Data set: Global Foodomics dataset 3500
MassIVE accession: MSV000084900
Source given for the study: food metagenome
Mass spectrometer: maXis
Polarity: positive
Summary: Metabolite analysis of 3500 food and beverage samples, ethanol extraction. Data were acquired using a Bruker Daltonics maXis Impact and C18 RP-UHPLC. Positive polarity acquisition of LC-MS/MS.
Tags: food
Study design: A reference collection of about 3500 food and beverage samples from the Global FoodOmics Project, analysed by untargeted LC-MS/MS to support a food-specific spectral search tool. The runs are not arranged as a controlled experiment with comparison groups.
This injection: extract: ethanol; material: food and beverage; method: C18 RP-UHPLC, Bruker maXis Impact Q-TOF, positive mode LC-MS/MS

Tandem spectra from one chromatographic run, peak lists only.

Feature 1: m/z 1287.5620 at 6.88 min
467.2944 1
468.2994 1
528.3164 1
587.3339 1
588.3398 1
647.3553 1
648.3591 2
652.2665 2
707.3777 1
708.3817 2
768.4050 2
828.4240 1
888.4462 1
1167.5173 1
1227.5400 5
1228.5448 3
1229.5477 1
1287.5629 100

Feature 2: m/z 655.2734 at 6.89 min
111.0810 44
143.0862 51
169.1022 40
184.1251 50
204.1413 66
234.1497 46
324.1311 39
352.1628 54
354.1411 44
382.1711 49
412.1823 72
425.2058 55
442.1923 92
442.6929 41
455.2159 72
472.2019 38
493.2084 45
655.2735 100

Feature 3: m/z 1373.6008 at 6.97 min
493.3088 1
494.3115 1
554.3351 1
614.3574 1
673.3721 1
674.3783 2
695.2830 2
695.7829 1
733.3957 1
734.3994 2
794.4177 2
854.4420 1
855.4399 1
914.4608 1
1313.5789 5
1314.5835 3
1315.5850 1
1373.5996 100

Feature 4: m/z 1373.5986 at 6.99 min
493.3108 1
494.3099 1
553.3334 1
554.3339 1
613.3538 1
614.3593 1
674.3783 2
695.2838 2
695.7883 1
733.3932 1
734.3961 2
794.4175 2
854.4395 1
914.4590 1
1313.5785 5
1314.5819 3
1315.5790 1
1373.6003 100

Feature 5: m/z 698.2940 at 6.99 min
111.0805 36
197.1317 41
217.1488 45
247.1569 34
367.1494 33
395.1779 44
397.1604 37
425.1905 48
438.2127 38
455.2006 71
455.6998 39
468.2249 52
485.2131 79
485.7133 51
498.2335 46
498.7346 34
668.2844 38
698.2929 100

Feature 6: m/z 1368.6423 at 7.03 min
433.2893 43
493.3089 59
553.3309 59
613.3518 64
673.3742 82
674.3775 31
733.3950 78
734.3984 32
793.4181 100
794.4175 52
853.4385 81
854.4375 39
913.4590 62
973.4854 40
1033.4982 32
1313.5780 81
1314.5760 48
1368.6426 39

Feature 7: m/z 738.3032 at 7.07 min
111.0808 51
143.0840 49
145.1010 47
169.1017 50
260.1655 63
290.1774 74
320.1879 72
410.1653 48
438.1968 49
468.2081 62
498.2195 90
498.7208 50
511.2396 65
528.2288 100
528.7322 73
541.2549 98
541.7522 52
711.3050 59

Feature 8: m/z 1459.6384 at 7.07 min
519.3286 1
520.3278 1
580.3540 1
640.3692 1
699.3912 1
700.3941 2
738.3032 2
738.8038 2
760.4166 2
820.4318 2
880.4553 2
940.4744 2
1000.4950 1
1399.6132 4
1400.6193 3
1401.6224 1
1455.6874 1
1459.6370 100

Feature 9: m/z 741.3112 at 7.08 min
111.0804 40
350.1445 39
410.1692 43
438.1982 45
440.1768 38
468.2100 62
468.7111 41
481.2301 40
498.2197 90
498.7213 54
511.2422 47
528.2285 100
528.7332 66
541.2543 53
541.7554 40
549.2365 41
711.2995 41
741.3082 89

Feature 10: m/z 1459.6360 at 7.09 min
520.3287 2
579.3466 1
580.3504 2
640.3710 2
699.3896 1
700.3912 1
738.3030 2
738.8065 1
760.4136 2
820.4331 2
880.4570 2
940.4753 1
1000.5036 1
1399.6150 5
1400.6178 3
1401.6202 2
1455.6843 1
1459.6372 100

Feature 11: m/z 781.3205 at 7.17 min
111.0805 74
223.1497 47
273.1736 59
303.1845 62
333.1949 86
363.2059 63
393.1623 46
481.2166 58
511.2250 60
524.2487 53
541.2390 100
541.7372 78
542.2365 45
554.2568 56
571.2477 97
571.7490 69
584.2728 52
754.3178 70

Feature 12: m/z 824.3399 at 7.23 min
111.0804 48
316.1944 43
346.2039 58
376.2171 52
524.2343 42
546.2629 50
554.2438 52
554.7467 46
584.2550 100
584.7585 60
597.2784 49
614.2704 57
614.7664 64
627.2897 56
627.7921 51
797.3358 98
797.8365 56
824.3415 52

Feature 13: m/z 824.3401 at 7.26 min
111.0801 67
346.2031 66
376.2136 57
496.2030 46
524.2349 46
554.2437 68
554.7462 67
567.2663 63
584.2554 100
584.7589 61
597.2811 83
597.7756 56
614.2645 88
614.7675 57
627.2917 63
767.3288 47
797.3398 96
797.8397 57

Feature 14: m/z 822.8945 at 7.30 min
111.0797 69
131.0863 41
434.2013 41
524.2336 54
537.2548 53
554.2439 74
554.7457 47
567.2658 48
584.2526 100
584.7568 61
597.2780 62
597.7809 51
614.2654 67
614.7651 45
627.2871 83
627.7905 55
797.3378 82
797.8435 51

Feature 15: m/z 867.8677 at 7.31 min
111.0802 69
143.0862 39
389.2211 60
419.2328 51
567.2523 58
597.2649 64
610.2873 45
610.7874 50
627.2729 78
627.7726 47
640.2911 65
640.7977 63
657.2876 50
670.3064 71
810.3416 54
810.8475 44
840.3568 100
840.8624 95

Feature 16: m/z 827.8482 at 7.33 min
111.0813 24
143.0864 16
169.0995 22
184.0729 18
524.2310 21
546.2716 17
567.2657 19
584.7612 20
597.2807 32
597.7797 22
614.7640 26
627.2883 34
627.7903 22
657.3078 16
797.3387 52
797.8416 30
824.8420 16
827.8501 100

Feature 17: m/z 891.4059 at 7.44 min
282.1872 21
312.2004 31
312.6992 21
342.2080 58
342.7081 20
372.2195 72
372.7210 38
402.2289 82
402.7336 58
411.2369 21
432.2396 100
432.7411 46
433.2446 24
462.2519 78
462.7536 45
492.2630 47
492.7609 34
522.7736 22

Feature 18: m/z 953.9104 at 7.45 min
111.0805 53
445.2474 33
666.3110 34
675.8143 34
683.3029 36
683.8046 39
696.8267 37
705.8275 34
713.3073 34
726.3331 60
726.8356 51
756.3468 50
756.8450 52
896.3762 37
926.3955 100
926.8935 82
927.3960 42
953.8997 63

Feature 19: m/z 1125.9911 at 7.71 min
111.0807 37
778.3623 34
808.3834 37
808.8757 35
817.3821 30
838.3868 30
838.8950 34
868.4003 30
868.8997 46
869.3957 31
898.4094 37
928.4139 33
928.9232 32
1068.9602 34
1098.4690 92
1098.9709 100
1099.4707 76
1099.9716 34

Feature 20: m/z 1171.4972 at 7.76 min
111.0792 8
731.8529 6
761.3630 6
881.4058 7
881.9089 7
890.9117 6
911.4112 6
941.4260 6
941.9319 6
971.9384 6
1141.4875 14
1141.9873 15
1142.4937 12
1142.9913 6
1168.4889 9
1168.9900 10
1169.4944 8
1171.4946 100

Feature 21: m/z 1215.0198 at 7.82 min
744.3624 4
834.3908 4
834.8933 4
864.9034 4
873.4003 4
933.9327 4
954.4280 5
954.9369 3
984.4490 4
984.9393 4
1154.9937 4
1184.5016 12
1185.0079 14
1185.5038 10
1186.0120 5
1211.5016 4
1212.0067 6
1215.0170 100

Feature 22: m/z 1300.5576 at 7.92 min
111.0803 5
830.3948 5
929.4312 5
950.4404 5
981.4459 5
989.4513 6
1070.4783 6
1240.5299 5
1241.0249 8
1241.5389 8
1270.5394 18
1271.0417 18
1271.5443 14
1272.0488 6
1297.5491 8
1298.0513 7
1298.5543 8
1300.5496 100

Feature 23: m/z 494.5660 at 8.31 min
251.0482 5
307.1099 10
363.1728 17
364.1787 6
419.2250 4
441.2136 7
494.5644 100

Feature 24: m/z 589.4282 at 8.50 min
587.5526 10
589.4301 100

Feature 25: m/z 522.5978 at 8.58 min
522.5270 4
522.5986 100

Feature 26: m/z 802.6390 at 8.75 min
184.0741 74
195.0053 5
661.6139 100
662.6155 39
663.6194 8

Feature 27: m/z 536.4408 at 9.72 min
119.0828 78
133.1019 63
137.1278 71
157.1024 62
177.1686 63
183.1155 78
205.0722 61
269.2229 66
282.2732 100

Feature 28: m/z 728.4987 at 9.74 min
175.1320 6
184.0738 45
339.2932 5
340.2896 4
505.3347 5
605.5549 7
633.5793 6
728.4954 100

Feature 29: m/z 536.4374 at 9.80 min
119.0847 72
133.1032 100
145.1024 89
161.1316 72
171.1171 75
175.1450 52
177.1658 62
185.1329 66
223.1487 55
444.3771 94
445.3846 63

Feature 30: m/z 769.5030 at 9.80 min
95.0858 4
133.1002 4
159.1182 5
184.0726 100
201.1679 4
239.2379 6
311.2598 4
313.2742 42
314.2791 10
367.2859 4
597.4878 63
598.4948 34
599.4959 8
625.5204 8
626.5059 4
627.5313 5

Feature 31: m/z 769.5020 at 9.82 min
133.1016 4
145.1030 5
155.0116 4
184.0732 100
195.0041 4
201.1649 9
239.2367 8
313.2742 45
314.2768 10
597.4885 80
598.4924 30
599.4978 10
625.5191 12
626.5152 5
627.5291 8

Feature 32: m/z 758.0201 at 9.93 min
184.0735 100
185.0786 5
756.5163 4
758.0226 29

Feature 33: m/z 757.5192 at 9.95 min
184.0736 100
185.0749 6
757.5181 26

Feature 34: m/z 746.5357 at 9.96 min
115.0778 5
149.1342 6
184.0735 100
195.0043 6
205.0681 5
265.2538 10
310.3114 6
361.2741 7
390.2784 5
447.2917 6
601.5100 8
602.5225 34
603.5369 83
604.5391 37
605.5491 43
606.5508 24
608.5670 6
744.5919 5

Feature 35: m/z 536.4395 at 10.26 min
119.0853 100
121.1031 42
133.0979 30
145.1026 34
157.0997 40
171.1190 34
187.1525 40
195.1182 29
201.1606 32
203.0535 37
209.1300 38
239.1785 40
267.2139 35
282.2762 60
331.2382 46
426.7982 31
444.3725 52
536.4358 45

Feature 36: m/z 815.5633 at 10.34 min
184.0737 100
185.0768 6
815.5613 28

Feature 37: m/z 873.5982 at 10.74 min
117.0907 4
157.1131 3
184.0769 2
273.1885 3
389.2505 5
447.2938 4
563.3778 2
577.5173 4
621.4191 4
679.4559 3
737.5058 4
795.5502 3
796.5428 2
869.5590 3
870.5630 3
871.5584 3
871.7301 7
873.6038 100

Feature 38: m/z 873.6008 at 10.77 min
99.0791 3
157.1225 2
184.0717 3
186.1230 3
389.2528 3
505.3306 5
563.3779 5
577.5191 4
621.4190 4
679.4602 6
680.4651 3
737.5010 3
795.5485 2
870.5901 4
871.7370 7
873.6055 100

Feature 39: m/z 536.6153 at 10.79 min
143.0853 3
203.0541 13
205.0717 7
270.3167 5
282.2828 23
284.2955 3
299.3072 6
316.7914 3
318.7904 3
354.8056 3
381.8060 4
426.7881 3
444.8051 5
533.2902 3
536.6116 100

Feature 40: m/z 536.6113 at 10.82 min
203.0507 11
205.0706 8
270.3152 3
282.2808 12
299.3056 5
336.8000 4
354.8130 3
381.7988 6
408.7897 4
426.7986 3
534.5893 6
536.6148 100

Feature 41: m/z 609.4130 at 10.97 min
280.2678 4
302.2093 3
331.2094 3
389.2574 3
438.7848 4
609.4133 100

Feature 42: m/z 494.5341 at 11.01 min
187.0379 2
242.2473 4
242.2859 2
256.2604 2
270.2816 4
270.3296 2
492.5497 10
494.5327 100

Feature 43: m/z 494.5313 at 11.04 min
102.0932 2
242.2478 6
270.2802 5
270.3191 2
318.7859 2
354.8127 2
426.8038 2
492.5507 6
494.5350 100

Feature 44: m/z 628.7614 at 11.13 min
447.2957 10
467.3110 5
628.7585 100

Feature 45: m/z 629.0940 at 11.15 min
389.2541 3
409.2627 4
447.2950 4
496.8472 3
629.0932 100

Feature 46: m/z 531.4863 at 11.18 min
531.3918 11
531.4879 100

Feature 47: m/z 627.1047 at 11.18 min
389.2405 36
409.2769 43
438.3019 31
438.7957 36
447.2878 51
505.3392 41
506.3243 31
563.3830 36
624.0309 100
625.0418 37
625.3971 44

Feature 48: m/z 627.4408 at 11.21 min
117.0872 58
380.7465 61
389.2549 62
409.2645 100
447.2870 58
496.3253 49
505.3369 72
525.8560 50
563.3831 44
564.3805 45
624.0294 66
624.3745 55
625.3999 44

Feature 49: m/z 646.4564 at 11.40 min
117.0917 57
264.2730 100
331.2154 41
389.2494 38
438.2846 67
447.2924 54
467.3145 40
505.3387 54
563.3735 40
564.3801 38
621.4280 40

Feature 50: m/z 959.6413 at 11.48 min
99.0808 4
157.1110 4
229.1458 4
258.1569 4
359.2016 4
475.2938 6
533.3384 5
591.3752 5
649.4133 5
679.4510 5
853.5807 4
957.1578 6
959.6447 100

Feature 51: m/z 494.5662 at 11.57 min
492.5498 19
494.5669 100

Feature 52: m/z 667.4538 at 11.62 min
380.2639 4
475.2943 4
649.4152 5
667.4525 100

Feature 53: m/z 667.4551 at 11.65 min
380.2448 3
389.2499 3
467.8073 4
621.4087 4
651.4271 3
667.4503 100

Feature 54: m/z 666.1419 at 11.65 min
389.2558 69
394.2506 71
409.2672 94
429.2863 59
438.7884 62
447.3000 65
475.2934 65
496.8299 58
505.3524 58
563.3823 64
621.4303 100
664.4494 56

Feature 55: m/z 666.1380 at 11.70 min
371.2408 65
389.2540 62
447.2896 52
467.3138 100
651.4376 45
651.7690 92
663.4681 51

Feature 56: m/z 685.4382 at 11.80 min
553.3342 1
685.4385 100

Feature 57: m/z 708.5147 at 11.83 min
439.2035 11
440.2124 4
495.2668 86
496.2731 23
497.2687 7
551.3302 100
552.3318 40
553.3379 7
607.3923 96
608.3931 37
609.4023 12
663.4538 60
664.4576 32
665.4616 11

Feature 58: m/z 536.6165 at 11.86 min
282.2808 4
533.2834 4
534.2877 2
536.6155 100

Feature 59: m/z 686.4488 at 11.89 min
394.2457 2
438.2889 2
452.2831 6
510.3333 4
533.3326 3
671.1204 4
671.4597 3
683.4342 4
686.4508 100

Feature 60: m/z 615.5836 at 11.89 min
615.5837 100
